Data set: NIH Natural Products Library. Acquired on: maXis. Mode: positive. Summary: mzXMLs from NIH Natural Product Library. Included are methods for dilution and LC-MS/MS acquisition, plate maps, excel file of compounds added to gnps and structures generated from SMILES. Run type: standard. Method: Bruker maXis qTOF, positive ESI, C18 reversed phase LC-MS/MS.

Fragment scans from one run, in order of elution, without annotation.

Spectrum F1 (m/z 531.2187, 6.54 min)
mz_values = [470.2880, 416.0305, 295.1984, 286.2600, 195.0979, 187.0403, 181.1026, 177.0650, 166.0524, 130.0756]
intensity_values = [91, 100, 72, 96, 98, 96, 83, 68, 94, 89]

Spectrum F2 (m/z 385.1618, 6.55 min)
mz_values = [359.1475, 315.1953, 305.2818, 264.0039, 252.3102, 238.1002, 235.0451, 233.0416, 185.0125, 163.0347]
intensity_values = [94, 79, 60, 79, 69, 100, 75, 71, 77, 94]

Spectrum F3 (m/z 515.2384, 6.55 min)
mz_values = [447.2961, 343.2625, 261.1079, 251.1797, 244.0207, 183.0981, 143.0124, 133.0661, 130.0892, 104.9975]
intensity_values = [59, 59, 59, 61, 57, 69, 100, 59, 79, 68]

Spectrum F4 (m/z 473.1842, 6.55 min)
mz_values = [471.2292, 444.3447, 408.2927, 292.1118, 289.1125, 269.2002, 207.0601, 147.0385, 133.0582, 105.9561]
intensity_values = [84, 100, 70, 66, 80, 82, 58, 94, 90, 94]

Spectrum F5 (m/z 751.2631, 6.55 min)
mz_values = [712.3929, 711.3704, 710.3878, 709.3749, 694.3668, 693.3485, 676.2141, 666.8018, 494.6891, 371.1712]
intensity_values = [35, 100, 42, 93, 28, 41, 18, 18, 20, 32]

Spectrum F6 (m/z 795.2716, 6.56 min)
mz_values = [792.6034, 616.1116, 510.7355, 478.8639, 369.0403, 337.0595, 214.1070, 158.9639, 140.9558, 128.9589]
intensity_values = [88, 82, 82, 78, 78, 86, 86, 94, 82, 100]

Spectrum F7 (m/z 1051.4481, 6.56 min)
mz_values = [539.3915, 538.3996, 537.3936, 507.1255, 429.2212, 371.1555, 284.9146, 261.8804, 226.9447, 104.0635]
intensity_values = [20, 34, 100, 6, 6, 11, 7, 7, 7, 7]

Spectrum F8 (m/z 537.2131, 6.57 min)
mz_values = [493.2516, 370.2074, 369.1987, 322.8703, 227.1996, 209.0841, 178.1418, 134.9994, 129.1036, 125.1141]
intensity_values = [100, 78, 69, 78, 69, 69, 83, 79, 74, 83]

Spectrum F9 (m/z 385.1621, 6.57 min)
mz_values = [374.7207, 351.0654, 345.0391, 335.6580, 324.0981, 255.0428, 182.0494, 181.0504, 153.0478, 142.1541]
intensity_values = [31, 58, 59, 46, 64, 69, 54, 100, 64, 58]

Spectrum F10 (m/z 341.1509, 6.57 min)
mz_values = [339.1603, 324.1376, 297.0994, 295.1096, 294.2349, 166.1652, 153.0576, 119.0821]
intensity_values = [70, 80, 100, 41, 66, 82, 89, 80]

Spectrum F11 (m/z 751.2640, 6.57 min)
mz_values = [712.3882, 712.3480, 711.3826, 710.3820, 709.3762, 699.3467, 696.3684, 693.3311, 537.4058, 271.0836]
intensity_values = [25, 14, 79, 77, 100, 16, 17, 30, 16, 13]

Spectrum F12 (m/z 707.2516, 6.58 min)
mz_values = [450.3476, 435.6945, 409.8023, 387.1390, 309.8649, 309.2171, 287.1362, 171.1172, 139.0155, 107.9610]
intensity_values = [92, 87, 85, 77, 100, 91, 79, 96, 85, 85]

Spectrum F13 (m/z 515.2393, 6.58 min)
mz_values = [398.3307, 342.2739, 286.8935, 230.1295, 217.1201, 198.9983, 174.0797, 144.0230, 143.0164, 115.0233]
intensity_values = [35, 32, 36, 60, 35, 41, 33, 38, 100, 36]

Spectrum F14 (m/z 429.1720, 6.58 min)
mz_values = [372.1707, 338.3727, 331.2527, 319.1795, 311.2995, 267.1404, 256.8865, 174.9895, 157.0903, 136.9163]
intensity_values = [81, 79, 60, 63, 84, 78, 90, 100, 62, 56]

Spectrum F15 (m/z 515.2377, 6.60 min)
mz_values = [513.3698, 404.2848, 309.2063, 218.1211, 203.1833, 174.0690, 143.0146, 139.1069, 117.0191, 115.0168]
intensity_values = [22, 21, 21, 25, 23, 22, 100, 21, 20, 40]

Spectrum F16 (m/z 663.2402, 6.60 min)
mz_values = [608.4203, 590.8062, 504.4933, 491.8420, 481.2645, 309.3008, 309.2119, 287.9932, 175.0341, 129.9302]
intensity_values = [73, 72, 84, 100, 91, 77, 75, 77, 72, 78]

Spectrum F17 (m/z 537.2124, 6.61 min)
mz_values = [504.7643, 369.2224, 352.9272, 321.2153, 309.1983, 308.0549, 261.1326, 235.1387, 209.1005, 204.0744]
intensity_values = [87, 76, 100, 72, 78, 76, 70, 74, 70, 100]

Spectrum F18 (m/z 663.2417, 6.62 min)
mz_values = [661.4419, 660.8610, 649.6629, 623.4721, 395.1910, 385.1897, 377.1657, 376.2448, 157.0394, 134.0892]
intensity_values = [88, 77, 77, 93, 86, 100, 95, 86, 75, 77]

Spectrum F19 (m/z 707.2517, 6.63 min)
mz_values = [705.5129, 544.8853, 374.0683, 371.1591, 357.1461, 349.2687, 319.2208, 280.8864, 277.0800, 243.0631]
intensity_values = [95, 100, 89, 77, 89, 77, 86, 87, 84, 77]

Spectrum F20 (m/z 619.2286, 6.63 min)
mz_values = [619.2213, 578.2263, 570.0192, 497.3022, 437.2401, 423.7325, 400.9010, 280.3296, 247.1043, 236.1072]
intensity_values = [100, 61, 58, 57, 71, 61, 58, 74, 68, 77]

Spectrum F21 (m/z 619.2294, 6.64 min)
mz_values = [565.4813, 439.2188, 437.2072, 370.9955, 359.9993, 352.0083, 334.1489, 240.9733, 240.9525, 106.0357]
intensity_values = [66, 61, 65, 63, 76, 56, 56, 59, 100, 65]

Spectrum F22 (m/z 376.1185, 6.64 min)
mz_values = [316.2163, 294.8043, 274.2682, 205.0481, 203.0722, 201.1510, 184.8901, 164.9304, 107.0856, 103.0949]
intensity_values = [82, 100, 65, 63, 75, 70, 72, 68, 82, 72]

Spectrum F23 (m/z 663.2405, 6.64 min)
mz_values = [647.5143, 599.6713, 519.6331, 371.1450, 370.1674, 359.8898, 226.1770, 137.0090, 120.0763, 117.0898]
intensity_values = [84, 100, 79, 79, 74, 70, 77, 86, 93, 79]

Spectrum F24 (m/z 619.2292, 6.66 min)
mz_values = [594.3190, 577.3578, 537.3939, 445.4866, 385.1326, 319.9301, 240.9617, 224.2035, 207.9689, 203.8734]
intensity_values = [81, 79, 67, 100, 60, 61, 64, 58, 67, 72]

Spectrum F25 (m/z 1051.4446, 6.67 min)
mz_values = [539.3998, 538.3958, 537.3947]
intensity_values = [11, 44, 100]

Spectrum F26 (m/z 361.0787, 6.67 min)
mz_values = [319.1530, 297.1473, 281.8222, 263.0891, 190.0566, 189.0515, 176.0467, 133.0652, 119.0843, 104.1142]
intensity_values = [100, 26, 24, 26, 33, 29, 24, 30, 26, 26]

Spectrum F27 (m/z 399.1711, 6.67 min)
mz_values = [397.4193, 380.3744, 365.9917, 311.2918, 310.3204, 283.2641, 183.0577, 167.9479, 148.9245, 142.9548]
intensity_values = [59, 63, 83, 100, 80, 65, 80, 78, 76, 72]

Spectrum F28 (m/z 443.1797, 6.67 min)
mz_values = [441.2873, 427.3018, 421.1815, 372.3011, 335.0856, 250.1430, 235.0176, 185.0775, 178.0063, 135.1242]
intensity_values = [60, 93, 65, 56, 85, 56, 87, 67, 76, 100]

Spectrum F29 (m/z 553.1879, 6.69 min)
mz_values = [542.2426, 529.3481, 428.8626, 357.1588, 330.1166, 313.1784, 282.9528, 235.1550, 233.0903, 177.1153]
intensity_values = [46, 42, 42, 38, 53, 100, 43, 44, 41, 39]

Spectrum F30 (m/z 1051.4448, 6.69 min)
mz_values = [539.3969, 538.3945, 537.3932]
intensity_values = [12, 44, 100]

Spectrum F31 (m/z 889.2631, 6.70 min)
mz_values = [855.5016, 539.3798, 538.4628, 538.3950, 537.3923, 519.2675, 375.1909, 361.1772, 355.2619, 157.1049]
intensity_values = [15, 28, 12, 41, 100, 13, 12, 17, 12, 14]

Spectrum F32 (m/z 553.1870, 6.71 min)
mz_values = [550.3369, 516.7672, 487.2628, 455.7617, 449.2924, 385.1914, 314.1786, 313.1776, 149.1263, 148.1145]
intensity_values = [63, 100, 65, 65, 60, 68, 70, 95, 62, 71]

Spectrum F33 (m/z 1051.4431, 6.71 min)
mz_values = [539.3902, 538.3932, 537.3925]
intensity_values = [11, 51, 100]

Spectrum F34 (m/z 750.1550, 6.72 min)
mz_values = [712.3842, 711.3755, 710.3845, 709.3772, 696.3549, 695.3403, 694.3538, 537.3885, 387.1940, 128.9544]
intensity_values = [45, 55, 69, 100, 15, 14, 16, 15, 15, 20]

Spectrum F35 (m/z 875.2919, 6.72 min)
mz_values = [539.3948, 538.4016, 537.3936, 536.3129, 363.1873, 361.2706, 361.1743, 252.9051, 197.9746, 159.0342]
intensity_values = [23, 17, 100, 15, 14, 13, 44, 15, 15, 14]

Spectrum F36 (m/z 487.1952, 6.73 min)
mz_values = [483.5750, 441.2462, 439.9131, 387.9541, 306.1519, 305.1588, 282.8587, 217.0967, 214.0750, 206.8884]
intensity_values = [90, 82, 80, 78, 92, 88, 80, 100, 84, 96]

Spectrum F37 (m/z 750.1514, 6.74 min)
mz_values = [712.3769, 711.3762, 710.3804, 709.3797, 696.3596, 695.3471, 693.3431, 404.6574, 158.9690, 100.8943]
intensity_values = [15, 47, 33, 100, 8, 9, 24, 6, 7, 7]

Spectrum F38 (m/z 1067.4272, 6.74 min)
mz_values = [583.1112, 554.3881, 553.3936, 553.3776, 551.3926, 538.4103, 537.3931, 337.0158, 313.1798, 309.9841]
intensity_values = [21, 29, 45, 55, 20, 54, 100, 20, 35, 22]

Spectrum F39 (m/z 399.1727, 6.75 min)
mz_values = [384.3637, 345.4164, 315.1530, 283.2576, 271.2713, 217.1113, 157.0676, 143.1263, 105.0975]
intensity_values = [63, 20, 65, 100, 10, 67, 98, 35, 84]

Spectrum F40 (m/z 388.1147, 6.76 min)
mz_values = [386.3675, 328.2407, 296.3242, 277.1140, 276.1165, 229.0692, 156.0961, 150.1023, 148.1135, 106.0646]
intensity_values = [55, 46, 48, 81, 100, 46, 47, 50, 77, 82]

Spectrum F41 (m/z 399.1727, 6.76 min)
mz_values = [399.1696, 362.6711, 310.1028, 283.2607, 280.9039, 260.0828, 258.2949, 225.1072, 199.1157, 107.0879]
intensity_values = [27, 32, 26, 100, 33, 38, 24, 27, 24, 25]

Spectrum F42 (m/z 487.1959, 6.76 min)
mz_values = [463.4156, 452.7917, 390.2306, 383.3377, 365.1352, 346.9008, 305.1633, 263.1604, 198.9585, 107.0817]
intensity_values = [73, 60, 81, 58, 55, 68, 71, 68, 100, 61]

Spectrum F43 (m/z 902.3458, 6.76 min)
mz_values = [538.3914, 537.3974, 389.2466, 388.2437, 385.1732, 276.1193, 194.1121, 176.1097]
intensity_values = [14, 28, 15, 100, 5, 7, 7, 8]

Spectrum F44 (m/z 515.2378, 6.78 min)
mz_values = [482.3145, 385.1711, 315.1313, 270.1149, 220.7981, 191.9358, 143.0163, 115.0197, 112.9598, 105.0034]
intensity_values = [30, 23, 25, 23, 24, 23, 100, 28, 21, 25]

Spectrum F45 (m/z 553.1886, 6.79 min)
mz_values = [551.3477, 550.6161, 385.1761, 371.1687, 346.8450, 315.1913, 313.1792, 298.3489, 230.0250, 196.1108]
intensity_values = [59, 55, 100, 69, 52, 49, 73, 51, 48, 48]

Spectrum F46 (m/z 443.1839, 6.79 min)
mz_values = [423.3199, 389.2717, 386.1913, 359.2187, 261.1365, 164.0857, 153.1214, 149.0410, 147.1131, 135.0038]
intensity_values = [58, 100, 70, 67, 95, 46, 49, 77, 93, 68]

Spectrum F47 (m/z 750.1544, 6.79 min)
mz_values = [712.3701, 711.3749, 710.3821, 709.3777, 695.3508, 694.3455, 694.3011, 693.3281, 653.3109, 388.2390]
intensity_values = [21, 60, 55, 100, 12, 10, 9, 15, 14, 10]

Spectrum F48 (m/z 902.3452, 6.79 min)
mz_values = [786.2336, 537.3951, 416.8624, 388.2449, 386.2240, 385.1729, 339.8455, 311.9243, 194.1243, 176.1073]
intensity_values = [12, 54, 12, 100, 10, 17, 16, 11, 13, 11]

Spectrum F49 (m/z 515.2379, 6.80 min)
mz_values = [491.2513, 358.7819, 321.0955, 172.1106, 145.0087, 143.0152, 141.8861, 116.0331, 115.0225, 105.0077]
intensity_values = [26, 39, 29, 28, 36, 100, 33, 28, 32, 27]

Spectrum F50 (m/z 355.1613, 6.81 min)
mz_values = [351.7109, 269.2722, 269.0991, 261.1628, 164.0809, 151.0574, 138.8326, 128.9590, 103.8768, 99.0675]
intensity_values = [55, 75, 86, 51, 78, 100, 10, 90, 84, 69]

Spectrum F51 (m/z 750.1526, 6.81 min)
mz_values = [712.3793, 711.3820, 710.3813, 709.3777, 695.3555, 693.3422, 655.3224, 654.3057, 631.4163, 488.1947]
intensity_values = [22, 69, 44, 100, 31, 17, 10, 10, 9, 11]

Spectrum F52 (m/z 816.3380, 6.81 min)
mz_values = [749.5063, 744.9308, 539.2992, 538.3932, 537.3950, 453.1608, 385.1778, 320.9849, 305.2576, 256.0801]
intensity_values = [9, 11, 10, 32, 100, 8, 8, 8, 8, 9]

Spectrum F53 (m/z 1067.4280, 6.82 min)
mz_values = [905.9444, 553.3806, 553.0717, 539.3928, 538.3914, 537.3886, 390.3845, 313.1803, 260.9409, 179.0595]
intensity_values = [34, 100, 32, 47, 39, 75, 29, 63, 29, 29]

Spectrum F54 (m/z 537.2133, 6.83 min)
mz_values = [504.8319, 484.9102, 436.9453, 369.2157, 367.2222, 315.9233, 280.1239, 279.9274, 189.0981, 162.0171]
intensity_values = [70, 74, 73, 100, 70, 70, 82, 64, 67, 79]

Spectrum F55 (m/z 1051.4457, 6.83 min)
mz_values = [539.3920, 538.3965, 537.3936]
intensity_values = [11, 37, 100]

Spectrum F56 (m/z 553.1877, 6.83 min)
mz_values = [315.1860, 313.1757, 312.1776, 278.1255, 263.1926, 225.0177, 197.0792, 175.9568, 168.9319, 147.1156]
intensity_values = [62, 100, 58, 49, 40, 42, 54, 64, 39, 47]

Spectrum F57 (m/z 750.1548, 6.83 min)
mz_values = [713.3776, 712.3741, 711.3809, 710.3811, 709.3730, 695.3398, 694.3557, 693.3419, 654.3273, 489.1864]
intensity_values = [10, 32, 91, 78, 100, 10, 11, 38, 11, 10]

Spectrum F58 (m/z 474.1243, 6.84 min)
mz_values = [471.3170, 413.3065, 362.1710, 304.1420, 220.1340, 210.1356, 163.1082, 132.0783, 115.0531, 109.0264]
intensity_values = [69, 55, 53, 53, 53, 75, 51, 100, 53, 59]

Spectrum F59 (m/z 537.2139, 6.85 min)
mz_values = [534.8099, 534.3232, 492.3500, 460.1441, 429.2211, 369.2045, 338.1090, 253.9219, 247.0739, 190.0903]
intensity_values = [68, 95, 90, 70, 67, 86, 67, 70, 100, 84]

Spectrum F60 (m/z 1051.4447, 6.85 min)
mz_values = [540.4004, 539.3978, 538.3956, 537.3930]
intensity_values = [5, 11, 36, 100]

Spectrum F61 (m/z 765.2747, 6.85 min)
mz_values = [692.7356, 633.0977, 537.3824, 463.1803, 425.0461, 385.1560, 380.0251, 363.2895, 287.7131, 249.1179]
intensity_values = [44, 48, 100, 44, 44, 52, 53, 45, 64, 51]

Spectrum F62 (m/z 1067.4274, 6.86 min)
mz_values = [555.3691, 555.2593, 554.3847, 553.3737, 538.4006, 537.3867, 386.4656, 357.8888, 313.1795, 273.1790]
intensity_values = [21, 18, 40, 87, 16, 80, 22, 16, 100, 18]

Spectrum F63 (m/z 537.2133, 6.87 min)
mz_values = [440.1969, 435.9646, 386.1724, 370.2108, 292.0540, 236.8182, 216.9881, 200.1395, 183.0201, 126.0531]
intensity_values = [66, 66, 49, 100, 51, 52, 55, 53, 50, 53]

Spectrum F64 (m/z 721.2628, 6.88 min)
mz_values = [719.4689, 582.2472, 525.5679, 465.3203, 385.1690, 378.1690, 226.9447, 206.0818, 199.0710, 184.8908]
intensity_values = [82, 100, 73, 93, 73, 87, 79, 77, 95, 71]

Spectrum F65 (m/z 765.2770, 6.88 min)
mz_values = [733.6801, 538.3947, 537.3932, 417.1273, 372.1745, 299.2473, 273.1857, 252.8797, 252.1744, 250.1777]
intensity_values = [62, 77, 100, 61, 55, 62, 55, 82, 58, 65]

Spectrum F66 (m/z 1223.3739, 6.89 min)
mz_values = [711.3685, 710.3890, 580.3281, 579.3340, 578.3331, 577.4155, 577.3328, 409.1494, 260.9569, 242.9586]
intensity_values = [25, 64, 51, 60, 36, 23, 100, 20, 23, 22]

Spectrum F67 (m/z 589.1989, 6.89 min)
mz_values = [567.0176, 488.3089, 410.9312, 386.2036, 386.1684, 355.0894, 307.8117, 293.1537, 184.8772, 123.0876]
intensity_values = [82, 48, 60, 54, 52, 52, 58, 55, 100, 97]

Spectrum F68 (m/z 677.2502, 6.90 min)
mz_values = [537.3796, 522.6323, 511.0987, 481.2604, 476.2358, 413.1930, 321.1338, 162.9098, 140.9555, 129.9867]
intensity_values = [76, 56, 55, 100, 59, 73, 55, 61, 61, 56]

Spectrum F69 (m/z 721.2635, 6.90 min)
mz_values = [689.3334, 650.4709, 565.3067, 539.4133, 537.4066, 505.3153, 377.1749, 362.9281, 357.1128, 305.8273]
intensity_values = [50, 56, 57, 50, 50, 56, 100, 64, 66, 50]

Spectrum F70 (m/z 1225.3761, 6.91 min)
mz_values = [711.3732, 710.3784, 709.3712, 580.3326, 579.3258, 578.3332, 577.3333, 410.1583, 409.1489, 240.9635]
intensity_values = [23, 47, 25, 36, 49, 28, 100, 16, 12, 17]

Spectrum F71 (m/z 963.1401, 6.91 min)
mz_values = [475.1680, 453.2952, 400.1284, 386.1202, 354.1234, 335.1395, 285.9933, 240.9705, 163.0445, 132.0827]
intensity_values = [55, 55, 54, 58, 100, 56, 59, 57, 61, 64]

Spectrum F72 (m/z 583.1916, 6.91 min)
mz_values = [581.3088, 501.4394, 469.4110, 430.7431, 425.1478, 377.1786, 282.2661, 225.0830, 207.1054, 120.0415]
intensity_values = [63, 57, 72, 68, 65, 100, 56, 75, 71, 68]

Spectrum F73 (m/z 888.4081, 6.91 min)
mz_values = [539.4070, 537.3959, 375.2935, 375.1861, 375.0435, 374.3013, 371.2603, 362.8412, 250.0417, 184.8876]
intensity_values = [37, 100, 40, 27, 32, 90, 31, 28, 27, 30]

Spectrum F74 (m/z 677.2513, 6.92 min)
mz_values = [675.4662, 634.9006, 481.2701, 435.1704, 377.1763, 367.2142, 350.9788, 339.3025, 338.3499, 308.1569]
intensity_values = [66, 71, 76, 100, 91, 65, 74, 70, 70, 64]

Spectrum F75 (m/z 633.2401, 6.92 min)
mz_values = [631.4101, 575.2927, 527.3248, 484.3882, 437.2320, 419.9725, 401.7510, 376.3783, 289.7078, 288.9190]
intensity_values = [62, 90, 70, 100, 70, 79, 61, 62, 67, 92]

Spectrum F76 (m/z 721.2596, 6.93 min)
mz_values = [693.9030, 353.0625, 303.0493, 239.0188, 226.9472, 218.9328, 160.0067, 109.0970, 109.0637, 95.0013]
intensity_values = [59, 61, 52, 64, 100, 71, 52, 55, 60, 49]

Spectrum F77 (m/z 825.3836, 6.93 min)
mz_values = [543.6791, 537.3860, 474.6953, 456.8319, 414.7720, 312.2593, 311.2503, 311.2004, 222.0003, 196.0243]
intensity_values = [25, 100, 22, 21, 23, 22, 55, 23, 30, 24]

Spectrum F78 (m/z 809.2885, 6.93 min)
mz_values = [661.2921, 579.3719, 538.3920, 537.3904, 537.2569, 322.8553, 301.2261, 297.2291, 290.1789, 197.9685]
intensity_values = [62, 67, 74, 100, 58, 58, 62, 57, 61, 78]

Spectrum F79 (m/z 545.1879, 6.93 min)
mz_values = [504.0501, 287.0513, 272.1696, 259.8162, 256.2419, 255.2393, 216.9847, 180.9496, 175.1234, 129.9891]
intensity_values = [89, 72, 69, 63, 72, 89, 98, 93, 80, 100]

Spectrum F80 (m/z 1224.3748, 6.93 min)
mz_values = [711.3797, 709.3847, 580.3221, 579.3268, 578.3359, 577.3357, 411.1444, 409.1460, 240.9626, 226.9516]
intensity_values = [26, 22, 24, 55, 38, 100, 12, 25, 17, 13]

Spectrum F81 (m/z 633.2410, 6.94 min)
mz_values = [584.7891, 317.2053, 303.1848, 226.9505, 191.9414, 164.9205, 158.9663, 147.8190, 117.0923, 95.8861]
intensity_values = [98, 95, 100, 77, 93, 84, 89, 86, 80, 91]

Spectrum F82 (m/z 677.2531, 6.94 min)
mz_values = [644.8800, 537.3893, 533.3987, 436.1928, 435.2206, 435.1801, 371.1761, 366.8716, 299.9980, 134.0321]
intensity_values = [46, 100, 45, 41, 41, 49, 39, 40, 42, 44]

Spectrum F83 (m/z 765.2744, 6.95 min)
mz_values = [763.4587, 763.1783, 653.3227, 539.4188, 537.3858, 375.1713, 341.3407, 312.3148, 303.1952, 250.1828]
intensity_values = [43, 44, 47, 59, 100, 44, 47, 52, 47, 93]

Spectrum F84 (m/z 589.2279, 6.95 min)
mz_values = [528.3315, 511.2930, 485.8530, 390.0498, 339.0610, 332.4093, 331.1804, 192.9437, 184.8852, 146.0530]
intensity_values = [86, 80, 86, 98, 77, 89, 80, 93, 75, 100]

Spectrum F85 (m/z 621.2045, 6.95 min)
mz_values = [619.4354, 579.3231, 578.3431, 537.3838, 487.2052, 409.1452, 329.1082, 316.2242, 158.0092, 153.0107]
intensity_values = [84, 78, 100, 71, 57, 57, 62, 61, 60, 61]

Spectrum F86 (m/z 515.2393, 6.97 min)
mz_values = [226.1928, 193.1651, 184.0258, 143.0159, 135.0017, 133.0301, 116.0293, 115.0211, 109.1014, 105.0342]
intensity_values = [22, 21, 19, 100, 19, 33, 18, 40, 19, 20]

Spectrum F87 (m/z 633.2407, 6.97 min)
mz_values = [587.7004, 584.1882, 552.3464, 394.7814, 375.1909, 370.8051, 310.3030, 226.9549, 216.9383, 129.9848]
intensity_values = [83, 81, 83, 81, 81, 81, 100, 98, 81, 87]

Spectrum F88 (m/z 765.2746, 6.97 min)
mz_values = [763.5302, 763.3221, 537.3912, 493.1190, 364.8429, 335.9680, 250.1683, 249.1526, 249.1212, 242.8470]
intensity_values = [41, 43, 100, 40, 52, 45, 55, 55, 46, 53]

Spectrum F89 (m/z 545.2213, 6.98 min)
mz_values = [404.4373, 349.1794, 273.1433, 245.0136, 235.0177, 206.9714, 190.1261, 180.9527, 180.0759, 162.9382]
intensity_values = [75, 87, 83, 88, 100, 88, 78, 93, 87, 75]

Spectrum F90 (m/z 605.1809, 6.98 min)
mz_values = [571.2293, 538.3987, 537.3975, 459.3335, 368.1349, 303.0778, 263.1898, 220.9760, 158.1069, 125.0963]
intensity_values = [28, 76, 100, 25, 25, 33, 33, 29, 35, 40]

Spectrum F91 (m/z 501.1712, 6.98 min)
mz_values = [440.1427, 439.3748, 399.1950, 372.1823, 369.0825, 270.8945, 207.0945, 184.8881, 163.1313, 135.0827]
intensity_values = [69, 59, 56, 54, 100, 68, 53, 64, 69, 53]

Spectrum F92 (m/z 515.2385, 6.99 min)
mz_values = [405.2415, 374.3119, 161.0432, 161.0260, 145.0157, 144.0177, 143.0163, 133.0247, 115.0215, 105.0000]
intensity_values = [22, 21, 28, 48, 22, 20, 100, 36, 75, 26]

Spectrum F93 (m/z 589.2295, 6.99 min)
mz_values = [555.3948, 545.3543, 534.5482, 462.0112, 393.1966, 387.2364, 353.2573, 230.0944, 189.9639, 184.8905]
intensity_values = [100, 96, 77, 92, 96, 79, 72, 100, 68, 85]

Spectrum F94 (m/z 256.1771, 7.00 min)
mz_values = [244.1666, 201.1655, 201.1090, 200.1899, 174.0900, 172.1626, 149.9389, 139.1139, 116.1027, 103.0769]
intensity_values = [62, 57, 45, 57, 67, 60, 72, 100, 68, 73]

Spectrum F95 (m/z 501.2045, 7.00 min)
mz_values = [501.1992, 499.3029, 498.3072, 319.2359, 305.1487, 250.1805, 190.8867, 168.9861, 158.9659, 110.0972]
intensity_values = [77, 71, 100, 71, 85, 73, 73, 68, 95, 79]

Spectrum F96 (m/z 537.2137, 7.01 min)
mz_values = [423.0452, 383.1034, 369.2189, 243.1535, 240.1339, 239.1326, 215.0891, 209.1124, 186.1373, 159.0802]
intensity_values = [87, 76, 100, 78, 73, 75, 75, 75, 73, 84]

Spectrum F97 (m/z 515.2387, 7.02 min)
mz_values = [459.2769, 451.0437, 184.8876, 161.0228, 144.0202, 143.0158, 119.0232, 115.0207, 106.9951, 104.9999]
intensity_values = [12, 11, 10, 20, 17, 100, 12, 32, 11, 16]

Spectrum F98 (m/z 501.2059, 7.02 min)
mz_values = [497.1523, 461.3137, 459.1233, 447.3401, 437.3776, 386.1010, 370.1108, 305.1621, 293.1325, 277.0607]
intensity_values = [100, 94, 87, 98, 96, 89, 87, 91, 89, 91]

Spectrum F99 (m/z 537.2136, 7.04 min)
mz_values = [535.4412, 431.6650, 396.1421, 369.2098, 350.1479, 264.0100, 215.0746, 181.0273, 129.9914, 116.0671]
intensity_values = [55, 57, 56, 100, 61, 67, 71, 65, 59, 70]

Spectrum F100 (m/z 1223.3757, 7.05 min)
mz_values = [712.3790, 710.3828, 709.3734, 580.3312, 579.3312, 578.3335, 577.3353, 411.1393, 409.1498, 240.9581]
intensity_values = [15, 20, 27, 15, 74, 50, 100, 22, 20, 30]

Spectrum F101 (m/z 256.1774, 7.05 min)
mz_values = [224.1257, 166.9843, 161.1265, 158.9862, 149.1357, 139.0505, 135.9721]
intensity_values = [61, 98, 69, 78, 70, 100, 61]

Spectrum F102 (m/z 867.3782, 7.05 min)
mz_values = [580.7143, 539.4031, 538.4000, 537.3887, 502.6705, 351.1281, 304.7599, 299.2020, 296.9239, 184.8958]
intensity_values = [11, 23, 28, 100, 12, 12, 11, 12, 13, 12]

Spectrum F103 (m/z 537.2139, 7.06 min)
mz_values = [534.3396, 496.1024, 460.4556, 371.1948, 369.2010, 341.1679, 235.0114, 222.9819, 210.1385, 187.1137]
intensity_values = [36, 32, 38, 33, 100, 36, 36, 39, 50, 32]

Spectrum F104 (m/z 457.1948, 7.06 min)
mz_values = [454.4399, 450.1656, 444.2857, 410.1969, 400.1774, 385.2222, 375.9079, 375.2599, 342.3011, 242.2238]
intensity_values = [78, 80, 100, 89, 76, 80, 78, 87, 74, 78]

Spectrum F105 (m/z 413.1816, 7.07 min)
mz_values = [411.3263, 404.9213, 324.3344, 232.0914, 217.1052, 195.0810, 185.1126, 182.8853, 165.0893, 95.0887]
intensity_values = [49, 100, 49, 49, 54, 59, 70, 70, 57, 59]

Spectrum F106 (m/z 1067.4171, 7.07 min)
mz_values = [679.4418, 555.2986, 555.2620, 554.3665, 553.3663, 551.3873, 538.4006, 537.3890, 313.1895, 251.8898]
intensity_values = [24, 33, 31, 29, 100, 48, 24, 46, 27, 19]

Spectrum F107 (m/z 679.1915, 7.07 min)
mz_values = [677.4480, 545.3611, 539.3961, 537.3820, 522.8743, 491.0655, 402.2344, 379.9822, 164.9129, 154.9221]
intensity_values = [43, 36, 39, 100, 44, 47, 38, 40, 37, 37]

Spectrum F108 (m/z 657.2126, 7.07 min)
mz_values = [590.4677, 528.2982, 415.1762, 333.7024, 323.1836, 267.1209, 219.1746, 164.1139, 163.1107, 147.0795]
intensity_values = [23, 29, 57, 24, 81, 100, 69, 24, 45, 22]

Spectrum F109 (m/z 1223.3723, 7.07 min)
mz_values = [711.3759, 710.3831, 709.3750, 580.3323, 579.3306, 578.3391, 577.3328, 411.1462, 409.1414, 240.9602]
intensity_values = [12, 12, 32, 14, 54, 43, 100, 13, 24, 16]

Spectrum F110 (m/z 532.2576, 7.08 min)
mz_values = [232.9564, 161.0332, 161.0104, 145.0254, 144.0228, 143.0124, 126.9551, 119.0806, 115.0211, 106.0052]
intensity_values = [46, 37, 39, 46, 39, 100, 36, 34, 53, 39]

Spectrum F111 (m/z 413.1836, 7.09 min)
mz_values = [401.8558, 396.3767, 352.3420, 313.1952, 274.2066, 263.9006, 259.0379, 165.0563, 162.9814, 116.0288]
intensity_values = [81, 100, 55, 66, 89, 74, 55, 70, 66, 89]

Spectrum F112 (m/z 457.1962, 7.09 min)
mz_values = [455.3370, 401.2496, 348.8836, 184.8827, 180.0116, 160.9399, 133.0341, 132.9859, 113.9246, 107.0674]
intensity_values = [75, 81, 74, 85, 85, 100, 72, 89, 74, 70]

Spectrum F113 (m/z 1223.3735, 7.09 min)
mz_values = [711.3827, 710.3830, 709.3857, 580.3326, 579.3323, 578.3348, 577.3325, 411.1443, 409.1452, 240.9565]
intensity_values = [19, 16, 26, 18, 50, 40, 100, 16, 23, 9]

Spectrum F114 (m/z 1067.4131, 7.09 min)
mz_values = [555.3885, 554.3551, 554.2590, 553.4556, 553.3716, 553.2532, 552.4073, 539.4059, 537.3846, 250.1778]
intensity_values = [14, 19, 44, 16, 85, 100, 15, 17, 39, 14]

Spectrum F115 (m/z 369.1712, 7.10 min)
mz_values = [328.2066, 325.1920, 324.3312, 324.0588, 322.8204, 301.1578]
intensity_values = [12, 93, 100, 70, 65, 95]

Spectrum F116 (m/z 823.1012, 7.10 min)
mz_values = [583.2454, 582.2457, 538.4093, 537.3928, 481.1666, 377.1741, 245.8368, 233.0083, 207.0974, 151.1455]
intensity_values = [32, 100, 40, 84, 27, 71, 27, 26, 30, 27]

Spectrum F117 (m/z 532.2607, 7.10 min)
mz_values = [529.6735, 477.1715, 365.6570, 331.2206, 172.0767, 160.0750, 143.0133, 119.0862, 114.9316, 105.0016]
intensity_values = [50, 46, 45, 38, 39, 42, 100, 52, 47, 43]

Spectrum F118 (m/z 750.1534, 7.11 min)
mz_values = [712.3786, 711.3776, 710.3878, 709.3763, 695.3413, 694.3486, 693.3524, 654.3176, 653.3192, 331.1425]
intensity_values = [15, 48, 48, 100, 14, 16, 16, 7, 7, 5]
